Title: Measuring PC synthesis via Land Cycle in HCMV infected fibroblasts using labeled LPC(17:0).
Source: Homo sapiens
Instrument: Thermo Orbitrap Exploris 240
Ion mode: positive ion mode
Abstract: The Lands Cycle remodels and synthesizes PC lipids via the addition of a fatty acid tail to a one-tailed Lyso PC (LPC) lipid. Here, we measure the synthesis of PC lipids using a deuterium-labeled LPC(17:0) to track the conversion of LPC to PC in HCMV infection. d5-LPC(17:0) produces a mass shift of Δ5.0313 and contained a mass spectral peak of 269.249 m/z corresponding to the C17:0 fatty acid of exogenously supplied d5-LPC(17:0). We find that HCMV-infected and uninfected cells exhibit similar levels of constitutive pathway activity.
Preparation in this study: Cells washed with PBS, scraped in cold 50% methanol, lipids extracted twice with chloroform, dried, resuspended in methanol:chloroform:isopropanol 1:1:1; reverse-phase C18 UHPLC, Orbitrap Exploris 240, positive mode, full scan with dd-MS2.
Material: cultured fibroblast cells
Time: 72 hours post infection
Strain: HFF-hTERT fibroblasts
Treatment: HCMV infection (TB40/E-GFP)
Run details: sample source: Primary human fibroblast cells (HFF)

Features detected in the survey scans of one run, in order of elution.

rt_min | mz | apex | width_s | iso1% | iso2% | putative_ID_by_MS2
7.44 | 1561.1941 | 1.3e6 | 4 | 66 | - |
7.46 | 789.6162 | 6.6e7 | 7 | 50 | - |
7.46 | 740.5212 | 3.4e6 | 5 | 48 | - |
7.46 | 1524.1850 | 2.1e6 | 5 | - | - |
7.46 | 1441.1002 | 1.3e6 | 4 | - | - |
7.47 | 765.6160 | 1.2e9 | 8 | 46 | 13 |
7.47 | 760.5851 | 6.4e8 | 8 | 50 | 15 | C42H82NO8P [M+H]+
7.47 | 718.5381 | 6.0e7 | 4 | 51 | 13 | C39H77NO8P+
7.47 | 764.6102 | 4.5e7 | 9 | - | - |
7.47 | 723.5694 | 2.9e7 | 4 | 45 | 14 |
7.47 | 1525.1935 | 2.0e7 | 4 | 95 | 63 |
7.47 | 1530.2246 | 1.7e7 | 4 | 101 | 49 |
7.47 | 1483.1467 | 7.1e6 | 4 | 93 | 56 |
7.47 | 827.6321 | 6.1e6 | 7 | 48 | 26 |
7.47 | 742.5388 | 5.9e6 | 4 | 51 | - | C41H77NO8P+
7.47 | 1520.1610 | 5.4e6 | 4 | 117 | 66 |
7.47 | 1537.1942 | 4.7e6 | 5 | 89 | - |
7.47 | 1549.1923 | 2.7e6 | 5 | 87 | - |
7.47 | 706.5738 | 2.5e6 | 5 | 50 | - |
7.47 | 1488.1778 | 2.4e6 | 4 | 69 | 47 |
7.47 | 1554.2234 | 2.2e6 | 5 | 95 | - |
7.47 | 1542.2242 | 2.1e6 | 6 | 81 | 52 |
7.47 | 1512.1796 | 2.0e6 | 5 | - | - |
7.47 | 1545.1658 | 1.8e6 | 5 | - | - |
7.47 | 1505.1314 | 1.6e6 | 10 | 119 | - |
7.48 | 744.5898 | 7.2e6 | 12 | 44 | 15 |
7.48 | 663.4540 | 7.1e6 | 5 | 51 | 18 |
7.48 | 768.5909 | 3.2e6 | 7 | 55 | - |
7.48 | 780.5525 | 3.2e6 | 5 | 49 | - | C44H79NO8P+
7.48 | 1478.1143 | 3.0e6 | 4 | 92 | 67 |
7.48 | 774.5449 | 2.9e6 | 4 | 42 | - | C45H77NO7P+
7.48 | 577.5184 | 2.7e6 | 4 | 59 | - |
7.48 | 763.6284 | 2.5e6 | 4 | - | - |
7.48 | 735.6283 | 1.9e6 | 6 | - | - |
7.48 | 722.5628 | 1.6e6 | 5 | - | - |
7.48 | 809.6540 | 1.4e6 | 8 | - | - |
7.49 | 782.5663 | 8.4e6 | 13 | 54 | - |
7.49 | 712.5286 | 3.5e6 | 5 | 51 | - | C40H75NO7P+
7.49 | 822.6021 | 2.9e6 | 4 | - | - |
7.51 | 680.4805 | 1.8e6 | 7 | 44 | - |
